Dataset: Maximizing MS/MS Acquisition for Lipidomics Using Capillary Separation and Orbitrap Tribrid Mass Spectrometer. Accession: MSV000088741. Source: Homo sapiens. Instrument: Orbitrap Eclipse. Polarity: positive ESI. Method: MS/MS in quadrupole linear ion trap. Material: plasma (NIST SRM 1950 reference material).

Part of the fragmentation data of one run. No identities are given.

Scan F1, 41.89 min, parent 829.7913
big peaks [above 50% of base peak]: 568.6450 827.7960 | mid-size peaks [10-50%]: 184.0950 523.5110 571.5100 | small peaks [below 10%]: 95.0500 225.1750 549.5010 577.5381 599.5400

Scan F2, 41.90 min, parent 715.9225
big peaks [above 50% of base peak]: 384.7580 426.8311 468.8550 510.9500 578.9230 | mid-size peaks [10-50%]: 399.7740 441.8930 514.7441 542.9641 606.0571

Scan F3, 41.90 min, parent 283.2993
big peaks [above 50% of base peak]: 142.0880 | mid-size peaks [10-50%]: 54.9171

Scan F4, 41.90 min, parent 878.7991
big peaks [above 50% of base peak]: 184.1040 578.4971 | mid-size peaks [10-50%]: 74.0311 576.4641 577.5380 579.6110 606.6100 607.5861 | small peaks [below 10%]: 578.8710 605.7330

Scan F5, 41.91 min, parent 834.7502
big peaks [above 50% of base peak]: 572.6201 573.6570 574.6331 | mid-size peaks [10-50%]: 184.1100 525.5240 526.5560 527.5070 569.5400 571.6170 591.6461

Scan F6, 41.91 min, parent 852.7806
big peaks [above 50% of base peak]: 184.0920 551.4581 552.4941 553.4241 578.4971 579.5071 | mid-size peaks [10-50%]: 550.5400 577.6940 580.6730 581.5801

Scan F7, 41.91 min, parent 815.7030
big peaks [above 50% of base peak]: 184.0910 | mid-size peaks [10-50%]: 185.1380 186.1270 | small peaks [below 10%]: 86.0640 313.0771

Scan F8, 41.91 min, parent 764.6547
big peaks [above 50% of base peak]: 142.1611 | mid-size peaks [10-50%]: 102.1360 184.0280 185.0421 623.4750 | small peaks [below 10%]: 186.1120 194.8470 203.0500 640.7391 705.6670

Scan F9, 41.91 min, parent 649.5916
big peaks [above 50% of base peak]: 264.3130 | mid-size peaks [10-50%]: 109.0321 265.3071 282.2060 382.6730 466.7161 508.9011 550.9570 632.5670 632.9630

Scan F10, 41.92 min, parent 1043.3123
big peaks [above 50% of base peak]: 552.9930 | mid-size peaks [10-50%]: 384.6580 384.9930 426.7500 427.0730 468.8350 483.9630 510.8921 525.9510 584.9720

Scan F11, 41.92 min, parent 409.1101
big peaks [above 50% of base peak]: 228.9500 271.0430 | small peaks [below 10%]: 69.0310 83.0340 97.0490 163.1601 207.1171 245.1470 250.9571 349.1060

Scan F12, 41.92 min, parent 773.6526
big peaks [above 50% of base peak]: 184.1280 314.2730 | mid-size peaks [10-50%]: 185.0030 | small peaks [below 10%]: 86.0450 102.1410 383.8400 385.1620 509.8290 541.8190 715.0161

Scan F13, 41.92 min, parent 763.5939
big peaks [above 50% of base peak]: 184.0230 | mid-size peaks [10-50%]: 185.0611 186.0600 | small peaks [below 10%]: 85.9640 187.1090 286.3331 651.6661

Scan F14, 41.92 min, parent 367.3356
big peaks [above 50% of base peak]: 197.0030 | mid-size peaks [10-50%]: 56.9801 58.9790 | small peaks [below 10%]: 69.1020 81.1020 83.0740 109.1351 121.0390 135.1210 215.0230

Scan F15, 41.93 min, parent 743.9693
big peaks [above 50% of base peak]: 454.8100 511.8330 538.8610 620.7111 | mid-size peaks [10-50%]: 184.0870 427.7820 469.8940 496.9610 525.7670 621.1030

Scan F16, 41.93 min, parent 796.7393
big peaks [above 50% of base peak]: 184.0760 524.5341 525.5660 553.5460 | mid-size peaks [10-50%]: 523.5260 551.5590 552.5131 | small peaks [below 10%]: 80.9790 95.0790 109.1001

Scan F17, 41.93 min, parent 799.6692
big peaks [above 50% of base peak]: 184.0461 | mid-size peaks [10-50%]: 525.5440 526.5261 | small peaks [below 10%]: 86.0490 185.2401 524.4840 553.4570 554.6130

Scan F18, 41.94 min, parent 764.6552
big peaks [above 50% of base peak]: 142.0370 | mid-size peaks [10-50%]: 88.0880 102.0660 143.0300 | small peaks [below 10%]: 183.8801 624.6551

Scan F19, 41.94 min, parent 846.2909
big peaks [above 50% of base peak]: 184.0330 221.0661 225.1001 239.1730 298.8781 549.5400 573.7100 | mid-size peaks [10-50%]: 166.9860 295.0871 369.1560

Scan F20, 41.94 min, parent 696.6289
big peaks [above 50% of base peak]: 74.0130 | mid-size peaks [10-50%]: 554.9750 | small peaks [below 10%]: 327.1350 328.0820 423.3830 470.7740 485.0341 512.9810 577.7711 586.9910

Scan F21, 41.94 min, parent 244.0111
big peaks [above 50% of base peak]: 54.9300 83.1040 | mid-size peaks [10-50%]: 73.0230 159.9700 187.9371 | small peaks [below 10%]: 81.0311 95.0520 162.0460 180.0800 216.1410

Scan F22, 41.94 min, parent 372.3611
big peaks [above 50% of base peak]: 111.0001 129.0831 147.0190 286.0540 358.7170 | mid-size peaks [10-50%]: 73.0371 91.0630 101.0950 112.0240 130.0900

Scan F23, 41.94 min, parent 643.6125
big peaks [above 50% of base peak]: 370.3690 371.4190 | mid-size peaks [10-50%]: 148.0361 369.3640 372.3920 | small peaks [below 10%]: 135.9501 149.1971 162.0941 175.1520 244.2820

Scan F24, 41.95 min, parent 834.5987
big peaks [above 50% of base peak]: 184.1091 592.6431 | mid-size peaks [10-50%]: 523.5370 545.5090 570.5911 | small peaks [below 10%]: 81.0871 86.1221 95.1170 225.2240 563.5081

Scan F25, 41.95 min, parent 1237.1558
big peaks [above 50% of base peak]: 369.3400 | mid-size peaks [10-50%]: 147.0481 161.0130 271.2100 417.3040 425.2470 568.9570 673.1390 712.8151 980.8320

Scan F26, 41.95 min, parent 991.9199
big peaks [above 50% of base peak]: 369.3351 | mid-size peaks [10-50%]: 109.1380 135.0721 147.1040 149.1060 161.1530 175.2080 243.2331 | small peaks [below 10%]: 95.0991 259.1850

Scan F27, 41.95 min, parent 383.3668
big peaks [above 50% of base peak]: 327.1121 355.7330 | mid-size peaks [10-50%]: 56.9920 71.0331 81.0350 95.0250 109.0780 135.1140 147.1051 161.1150

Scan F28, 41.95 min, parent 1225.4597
big peaks [above 50% of base peak]: 620.8800 | mid-size peaks [10-50%]: 147.1100 427.7391 454.8800 468.8270 510.6560 511.8440 537.9740 538.9150 619.9790

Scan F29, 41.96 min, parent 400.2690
big peaks [above 50% of base peak]: 56.9350 88.0510 249.1301 267.2040 277.2130 400.2680 | mid-size peaks [10-50%]: 71.0380 110.9761 221.0841 239.2170

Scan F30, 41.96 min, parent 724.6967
big peaks [above 50% of base peak]: 102.1411 | mid-size peaks [10-50%]: 361.2550 364.2000 | small peaks [below 10%]: 74.0120 83.9540 123.1000 184.0521 238.0900 567.3140 706.6300

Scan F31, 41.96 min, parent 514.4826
big peaks [above 50% of base peak]: 88.0250 | mid-size peaks [10-50%]: 384.8300

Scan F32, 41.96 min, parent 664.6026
big peaks [above 50% of base peak]: 496.2810 552.3110 | mid-size peaks [10-50%]: 369.3971 440.1780 456.7760 495.3530 513.8860 540.8730 551.2980 608.4730

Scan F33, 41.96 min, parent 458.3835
big peaks [above 50% of base peak]: 127.1240 | mid-size peaks [10-50%]: 70.9410 88.0560 109.0911 152.9950 181.0341 199.1501 202.2291 202.9931 308.3250

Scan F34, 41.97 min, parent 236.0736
big peaks [above 50% of base peak]: 140.8871 219.0410 | mid-size peaks [10-50%]: 56.9101 95.0080 180.0470 | small peaks [below 10%]: 55.9021 57.9990 104.0990 105.1141 179.1171

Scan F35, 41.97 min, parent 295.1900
big peaks [above 50% of base peak]: 224.9890 | mid-size peaks [10-50%]: 56.9530 73.0011 91.0061 226.9881 | small peaks [below 10%]: 221.0790

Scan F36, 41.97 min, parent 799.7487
big peaks [above 50% of base peak]: 184.0820 | mid-size peaks [10-50%]: 524.4580 525.4200 526.5700 553.6021 554.5861 | small peaks [below 10%]: 86.0960 311.0310 552.5441

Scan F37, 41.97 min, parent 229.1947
big peaks [above 50% of base peak]: 100.1110 | mid-size peaks [10-50%]: 54.9881 69.0741 95.1060 105.0220 114.0580 147.0410 151.0370 159.0650 173.1340

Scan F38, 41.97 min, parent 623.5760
big peaks [above 50% of base peak]: 81.0510 95.0890 335.3381 337.3130 | mid-size peaks [10-50%]: 66.9400 91.0600 107.0311 109.0441 119.1040 123.0760

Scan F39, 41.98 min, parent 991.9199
big peaks [above 50% of base peak]: 369.3470 370.4211 | mid-size peaks [10-50%]: 95.0150 109.1150 135.0571 147.1610 160.9230 175.0370 370.1090 371.4160

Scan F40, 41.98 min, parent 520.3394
big peaks [above 50% of base peak]: 184.0791 | small peaks [below 10%]: 86.0900 159.0710 159.9561 264.2240 300.0110 383.2240 502.2390 502.5751

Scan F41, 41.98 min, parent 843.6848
big peaks [above 50% of base peak]: 184.0710 584.5931 | mid-size peaks [10-50%]: 91.0351 125.0990 158.1940 523.4190 587.4800 607.5480 655.7711 | small peaks [below 10%]: 585.0660

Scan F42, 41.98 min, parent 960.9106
big peaks [above 50% of base peak]: 102.0860 338.3730 369.3500 | mid-size peaks [10-50%]: 97.0320 130.0361 147.0981 161.0460 221.0610 243.0040 321.3190

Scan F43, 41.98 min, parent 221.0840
big peaks [above 50% of base peak]: 148.9940 | mid-size peaks [10-50%]: 73.0250 91.0170 93.0640 | small peaks [below 10%]: 57.0051 75.0220 97.0160 120.9800 176.9990 209.0530

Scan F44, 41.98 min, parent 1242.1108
big peaks [above 50% of base peak]: 277.2331 645.6420 646.6070 | mid-size peaks [10-50%]: 278.2850 537.7870 614.9970 619.4730 | small peaks [below 10%]: 502.9550 645.1680 896.6300

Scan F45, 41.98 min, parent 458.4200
big peaks [above 50% of base peak]: 127.1230 | mid-size peaks [10-50%]: 88.1020 109.1070 139.1250 152.9760 181.0051 185.0840 198.8930 203.1501 308.3420

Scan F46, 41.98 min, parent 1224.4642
big peaks [above 50% of base peak]: 618.9210 619.9160 | mid-size peaks [10-50%]: 355.6841 369.3860 452.9030 468.7020 495.7910 510.8630 536.9161 537.9191

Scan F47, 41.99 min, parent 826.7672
big peaks [above 50% of base peak]: 184.0680 551.4481 552.5760 553.5131 | mid-size peaks [10-50%]: 524.5161 525.3831 526.5100 527.5341 580.6360 581.5311

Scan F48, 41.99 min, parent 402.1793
big peaks [above 50% of base peak]: 99.0031 225.9671 | mid-size peaks [10-50%]: 100.0110 221.1460 222.0910 224.9790 240.0640 295.1740 296.0280 300.0300

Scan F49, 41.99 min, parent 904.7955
big peaks [above 50% of base peak]: 74.0311 85.1040 624.6010 | mid-size peaks [10-50%]: 184.0450 601.6381 602.5190 603.4300 623.5150 625.5660 626.6030

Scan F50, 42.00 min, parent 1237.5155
big peaks [above 50% of base peak]: 356.7480 675.2820 716.9451 | mid-size peaks [10-50%]: 109.0751 149.1090 161.1341 215.0181 384.7150 520.7701 632.9960

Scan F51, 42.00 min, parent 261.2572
big peaks [above 50% of base peak]: 94.9700 107.0940 109.0480 135.1160 149.1230 | mid-size peaks [10-50%]: 56.9660 69.0160 92.9970 123.0760 219.0860

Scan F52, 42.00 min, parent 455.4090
big peaks [above 50% of base peak]: 231.1071 | mid-size peaks [10-50%]: 56.9820 71.0550 101.0640 149.0611 167.1740 | small peaks [below 10%]: 84.9960 111.0861 212.9550 437.3560

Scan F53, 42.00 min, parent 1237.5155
big peaks [above 50% of base peak]: 369.4181 | mid-size peaks [10-50%]: 93.0191 135.0990 147.0810 257.2231 369.9361 466.8220 550.7341 670.8621 673.1510

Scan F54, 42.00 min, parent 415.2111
big peaks [above 50% of base peak]: 119.0580 120.0670 | small peaks [below 10%]: 70.9850 72.9400 73.9810 91.0220 111.1371 129.0410 133.0710 346.1580

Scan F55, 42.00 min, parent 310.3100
big peaks [above 50% of base peak]: 58.9520 101.0370 | mid-size peaks [10-50%]: 56.9500 60.0550 68.9480 83.0310 97.0720 111.0880 149.1590 265.0930

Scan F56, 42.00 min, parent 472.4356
big peaks [above 50% of base peak]: 102.1360 231.2330 384.6870 | mid-size peaks [10-50%]: 101.0440 123.1060 213.2600 325.8231 356.0080 356.9540 359.0030

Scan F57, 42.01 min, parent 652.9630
big peaks [above 50% of base peak]: 469.8270 511.8680 526.9811 553.9800 | mid-size peaks [10-50%]: 385.6901 401.6730 427.8280 468.8890 484.6520 585.9820

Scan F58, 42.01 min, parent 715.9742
big peaks [above 50% of base peak]: 384.7480 426.8080 468.8980 510.8940 606.0961 | mid-size peaks [10-50%]: 441.8640 483.8750 514.8060 542.9170 578.8701

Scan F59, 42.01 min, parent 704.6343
big peaks [above 50% of base peak]: 184.0060 | mid-size peaks [10-50%]: 185.0480 383.3770 | small peaks [below 10%]: 86.0910

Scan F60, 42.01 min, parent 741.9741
big peaks [above 50% of base peak]: 494.8600 536.8290 619.0000 | mid-size peaks [10-50%]: 183.9881 424.7380 439.8990 453.2131 467.7140 509.6170 523.7070

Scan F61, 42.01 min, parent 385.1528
big peaks [above 50% of base peak]: 224.9670 227.0300 | mid-size peaks [10-50%]: 148.9740 167.0150 223.0000 239.1130 241.1461 297.1560 301.0800 359.0460

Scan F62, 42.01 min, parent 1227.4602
big peaks [above 50% of base peak]: 540.9871 622.7460 623.1040 | mid-size peaks [10-50%]: 414.9260 456.9091 499.1810 512.9100 514.0250 538.9280 621.8220

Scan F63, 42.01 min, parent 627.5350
big peaks [above 50% of base peak]: 341.3110 | mid-size peaks [10-50%]: 81.1040 85.0870 91.0280 95.0561 109.0880 119.0530 123.0440 133.0921 203.1620

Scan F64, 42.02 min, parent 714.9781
big peaks [above 50% of base peak]: 355.6890 425.8010 467.9710 509.8820 513.7410 | mid-size peaks [10-50%]: 383.9951 398.7030 482.8330 577.9681 605.0000

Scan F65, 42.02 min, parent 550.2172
big peaks [above 50% of base peak]: 384.6810 426.8940 | mid-size peaks [10-50%]: 356.7720 468.8550 510.8701 | small peaks [below 10%]: 221.0060 238.9670 240.0821 241.0990 372.1230

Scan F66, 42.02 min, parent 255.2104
big peaks [above 50% of base peak]: 56.9830 69.0301 199.1201 | mid-size peaks [10-50%]: 54.9430 71.0340 95.0950 96.9920 107.1310 109.0411 158.9450

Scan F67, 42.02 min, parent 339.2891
big peaks [above 50% of base peak]: 69.0271 97.0740 339.2870 | mid-size peaks [10-50%]: 56.9230 81.0800 83.0581 111.1431 135.0851 283.1750 322.3181

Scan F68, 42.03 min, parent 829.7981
big peaks [above 50% of base peak]: 571.5970 | mid-size peaks [10-50%]: 523.5601 524.5660 570.6300 | small peaks [below 10%]: 81.0910 95.0540 225.1750 272.3120

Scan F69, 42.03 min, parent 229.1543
big peaks [above 50% of base peak]: 100.0561 | mid-size peaks [10-50%]: 55.0151 69.0020 95.1060 114.1251 133.1600 173.1490 | small peaks [below 10%]: 105.1340 115.1080 147.1160

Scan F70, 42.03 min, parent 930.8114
big peaks [above 50% of base peak]: 100.0751 | mid-size peaks [10-50%]: 604.6821 624.5310 625.5541 626.5820 645.5770 646.5520 648.3630 650.3101 650.7440

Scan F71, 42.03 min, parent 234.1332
big peaks [above 50% of base peak]: 110.9550 154.9890 173.0051 217.1620 | mid-size peaks [10-50%]: 44.9151 88.9980 101.0540 129.0480 192.0860 198.8880

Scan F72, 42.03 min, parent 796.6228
big peaks [above 50% of base peak]: 524.5120 | mid-size peaks [10-50%]: 184.0331 523.4970 551.5840 552.5891 | small peaks [below 10%]: 81.0800 85.1051 95.0871 495.5160 496.4901

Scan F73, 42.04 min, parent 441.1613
big peaks [above 50% of base peak]: 99.0731 | mid-size peaks [10-50%]: 352.0480 356.7870 381.2840 | small peaks [below 10%]: 95.0990 109.0510 159.0450 180.9980 265.2591 370.9181

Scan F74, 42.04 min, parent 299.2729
big peaks [above 50% of base peak]: 56.9450 71.0390 83.1090 95.0731 147.0810 281.0080 | mid-size peaks [10-50%]: 81.0010 109.1040 159.0801 173.0660

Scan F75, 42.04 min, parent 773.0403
big peaks [above 50% of base peak]: 184.1440 221.1180 225.1071 238.8570 239.2500 295.1090 298.9890 465.7510 507.7361 713.0181

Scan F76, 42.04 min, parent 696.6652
big peaks [above 50% of base peak]: 74.0521 | mid-size peaks [10-50%]: 327.1180 328.2010 470.7690 512.8070 554.9210 | small peaks [below 10%]: 111.0960 429.0900 527.7531 586.9750

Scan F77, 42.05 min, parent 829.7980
big peaks [above 50% of base peak]: 571.6100 572.5650 | mid-size peaks [10-50%]: 524.5690 525.5360 570.6100 | small peaks [below 10%]: 81.0540 109.0800 184.0560 523.5200 575.4540

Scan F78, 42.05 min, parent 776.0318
big peaks [above 50% of base peak]: 426.8690 468.7810 510.9200 514.9050 716.0380 | mid-size peaks [10-50%]: 384.8220 483.7831 542.7210 578.9761 606.0460

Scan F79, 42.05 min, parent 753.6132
big peaks [above 50% of base peak]: 184.0941 | mid-size peaks [10-50%]: 185.1481 186.0500 | small peaks [below 10%]: 86.0491 570.5110

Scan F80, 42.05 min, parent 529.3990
big peaks [above 50% of base peak]: 104.1240 184.0370 | mid-size peaks [10-50%]: 102.0991 | small peaks [below 10%]: 85.0101 86.0900 103.0950 511.2090 511.6010

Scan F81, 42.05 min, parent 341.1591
big peaks [above 50% of base peak]: 73.0900 91.0780 99.0861 | mid-size peaks [10-50%]: 54.9430 56.9250 71.0770 325.1230 | small peaks [below 10%]: 81.0420 95.0720 324.7590

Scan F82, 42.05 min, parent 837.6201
big peaks [above 50% of base peak]: 184.0641 | mid-size peaks [10-50%]: 185.0520 | small peaks [below 10%]: 654.6450 778.7141

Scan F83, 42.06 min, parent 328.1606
big peaks [above 50% of base peak]: 221.1300 239.0270 328.1650 | mid-size peaks [10-50%]: 57.0040 98.9540 224.9480 | small peaks [below 10%]: 85.0910 91.0430 234.0570 243.9381

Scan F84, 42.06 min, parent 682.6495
big peaks [above 50% of base peak]: 264.1771 383.2771 | mid-size peaks [10-50%]: 361.4030 409.2631 422.3740 553.1950 605.0580 608.2781 609.4640 665.4900

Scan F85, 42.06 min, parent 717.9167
big peaks [above 50% of base peak]: 184.0430 386.7120 428.7820 512.8961 516.8600 523.9221 580.9111 | mid-size peaks [10-50%]: 495.7831 544.8071 607.9581

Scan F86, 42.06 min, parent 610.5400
big peaks [above 50% of base peak]: 355.0620 | mid-size peaks [10-50%]: 221.0930 239.0690 285.1200 299.1110 311.1920 313.3130 575.5590 | small peaks [below 10%]: 337.3221 415.0930

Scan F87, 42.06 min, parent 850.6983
big peaks [above 50% of base peak]: 550.5410 551.5370 576.5320 577.5520 578.5720 579.5560 | mid-size peaks [10-50%]: 95.0311 549.5330 575.5780 605.5950

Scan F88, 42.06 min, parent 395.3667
big peaks [above 50% of base peak]: 81.0020 88.9860 95.0620 101.0961 102.1110 133.1240 161.0630 172.9650 354.9651 | mid-size peaks [10-50%]: 368.8961

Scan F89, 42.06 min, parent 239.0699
big peaks [above 50% of base peak]: 239.0721 | mid-size peaks [10-50%]: 44.9091 56.9731 73.0031 89.1160 91.1190 105.0590 123.0290 179.0871 221.0580

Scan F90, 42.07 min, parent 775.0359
big peaks [above 50% of base peak]: 314.3450 425.7680 467.9030 510.0221 513.8420 541.9410 577.9641 715.0850 | mid-size peaks [10-50%]: 482.8051 605.0160

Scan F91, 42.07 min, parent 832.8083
big peaks [above 50% of base peak]: 183.9951 572.5700 573.5601 | mid-size peaks [10-50%]: 95.0020 525.4910 526.6410 571.6110 649.3090 649.6270 773.5790

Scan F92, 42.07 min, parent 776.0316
big peaks [above 50% of base peak]: 469.8820 511.9081 515.9041 544.0031 717.0220 | mid-size peaks [10-50%]: 427.7631 468.9120 527.8400 579.9770 607.0240

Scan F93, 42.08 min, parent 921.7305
big peaks [above 50% of base peak]: 183.8780 585.5560 600.5511 607.3210 639.6800 665.5211 | mid-size peaks [10-50%]: 506.6090 601.4271 626.4630 777.5680

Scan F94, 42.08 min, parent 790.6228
big peaks [above 50% of base peak]: 184.0920 | mid-size peaks [10-50%]: 142.0831 185.0530 185.9810 | small peaks [below 10%]: 86.1230 88.0180

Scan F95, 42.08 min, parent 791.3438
big peaks [above 50% of base peak]: 183.9680 | mid-size peaks [10-50%]: 314.3310 315.3510 651.5710 | small peaks [below 10%]: 86.0350 142.0680 262.3160 264.1941 671.8520 775.3630

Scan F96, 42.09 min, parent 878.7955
big peaks [above 50% of base peak]: 577.5900 578.5020 579.6090 580.6120 603.6160 604.5900 605.5831 | mid-size peaks [10-50%]: 184.0820 576.5320 581.5540

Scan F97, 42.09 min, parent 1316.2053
big peaks [above 50% of base peak]: 369.3401 | mid-size peaks [10-50%]: 147.0661 370.0850 370.4491 | small peaks [below 10%]: 135.0921 202.9420 247.1470 767.5930 837.6770 1081.8440

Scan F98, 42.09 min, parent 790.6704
big peaks [above 50% of base peak]: 142.1200 184.0670 | mid-size peaks [10-50%]: 88.1081 184.9970 186.0430 | small peaks [below 10%]: 86.0900 731.6650

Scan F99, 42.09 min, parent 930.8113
big peaks [above 50% of base peak]: 102.0971 | mid-size peaks [10-50%]: 85.0910 | small peaks [below 10%]: 100.1010 350.0680 425.6790 575.6650 649.4670 896.7150

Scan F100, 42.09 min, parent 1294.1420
big peaks [above 50% of base peak]: 671.5150 | mid-size peaks [10-50%]: 303.3290 354.8371 369.2490 429.1790 464.2220 645.6390 672.2160 831.3450 1006.0281

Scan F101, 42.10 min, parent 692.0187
big peaks [above 50% of base peak]: 370.3550 550.0090 | mid-size peaks [10-50%]: 369.2310 423.7830 466.8831 507.8661 508.8221 522.9870 581.8411 631.8160

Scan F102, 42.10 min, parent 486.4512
big peaks [above 50% of base peak]: 60.0351 | mid-size peaks [10-50%]: 87.9990 102.1200 | small peaks [below 10%]: 202.0940 357.9870 358.6880 369.9661 374.7160 402.9830 415.4900

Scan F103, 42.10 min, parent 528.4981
big peaks [above 50% of base peak]: 104.1100 184.0811 | mid-size peaks [10-50%]: 102.1411 511.5040 | small peaks [below 10%]: 85.0600

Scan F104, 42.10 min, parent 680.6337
big peaks [above 50% of base peak]: 495.2490 551.2950 607.4920 663.4030 | mid-size peaks [10-50%]: 388.7731 514.8220 550.4421 551.8181 556.9351 662.5941

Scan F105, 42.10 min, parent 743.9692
big peaks [above 50% of base peak]: 184.0311 286.2570 | mid-size peaks [10-50%]: 387.0980 414.7861 456.8590 471.8291 539.7810 540.6031 541.0090 622.9020

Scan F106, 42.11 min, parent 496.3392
big peaks [above 50% of base peak]: 104.0630 184.1021 | mid-size peaks [10-50%]: 478.3651 | small peaks [below 10%]: 86.1070 384.1830 440.2430

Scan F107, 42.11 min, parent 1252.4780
big peaks [above 50% of base peak]: 620.8450 621.9190 | mid-size peaks [10-50%]: 147.1140 356.7310 412.6771 470.7410 496.8150 512.8570 538.9240 539.9771

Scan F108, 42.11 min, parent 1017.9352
big peaks [above 50% of base peak]: 369.3550 | mid-size peaks [10-50%]: 109.1231 135.0510 147.1051 149.0900 161.0470 175.1430 243.2210 | small peaks [below 10%]: 121.0820 203.0470

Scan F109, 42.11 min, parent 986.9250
big peaks [above 50% of base peak]: 80.9340 321.3571 338.2280 338.7501 603.8890 | mid-size peaks [10-50%]: 97.0740 254.0980 528.4010 751.6110 752.5170

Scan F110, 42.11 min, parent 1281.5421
big peaks [above 50% of base peak]: 356.6550 576.8880 | mid-size peaks [10-50%]: 397.1220 398.6911 440.5200 469.3910 561.1510 618.8671 623.0280 699.7100

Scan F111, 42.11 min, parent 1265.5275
big peaks [above 50% of base peak]: 161.1090 175.0860 356.6761 369.3250 560.9780 699.0280 | mid-size peaks [10-50%]: 135.0061 658.9270 683.2540 699.3660

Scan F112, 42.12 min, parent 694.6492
big peaks [above 50% of base peak]: 384.8230 510.9370 552.9611 | mid-size peaks [10-50%]: 400.7690 426.8590 468.8080 525.8060 526.1950 584.9810 634.6750

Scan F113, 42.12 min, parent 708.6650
big peaks [above 50% of base peak]: 184.0421 | mid-size peaks [10-50%]: 165.0180 185.1051 186.1111 263.9890 409.1100 551.2330 598.9560 607.3901 637.5690

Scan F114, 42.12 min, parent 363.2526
big peaks [above 50% of base peak]: 148.9810 | mid-size peaks [10-50%]: 57.0360 | small peaks [below 10%]: 123.0830 143.1081 202.1401 216.0680 250.7680 251.1640

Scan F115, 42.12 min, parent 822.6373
big peaks [above 50% of base peak]: 549.6060 | mid-size peaks [10-50%]: 523.5900 551.5570 577.5950 | small peaks [below 10%]: 81.0980 83.0410 95.0951 109.1081 184.0430 239.2330

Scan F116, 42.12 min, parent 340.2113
big peaks [above 50% of base peak]: 95.1270 100.0721 149.1470 210.1320 213.2610 221.2060 227.2401 | mid-size peaks [10-50%]: 164.9290 182.0880 193.0621

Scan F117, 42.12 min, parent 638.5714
big peaks [above 50% of base peak]: 339.3440 | mid-size peaks [10-50%]: 337.2810 402.8470 444.7080 485.3061 526.4810 540.9060 582.2191 603.3720 603.7950

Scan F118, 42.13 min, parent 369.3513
big peaks [above 50% of base peak]: 111.1031 129.0800 136.1510 147.1140 148.1001 149.1181 162.1431 | mid-size peaks [10-50%]: 95.1330 161.1380 285.0150
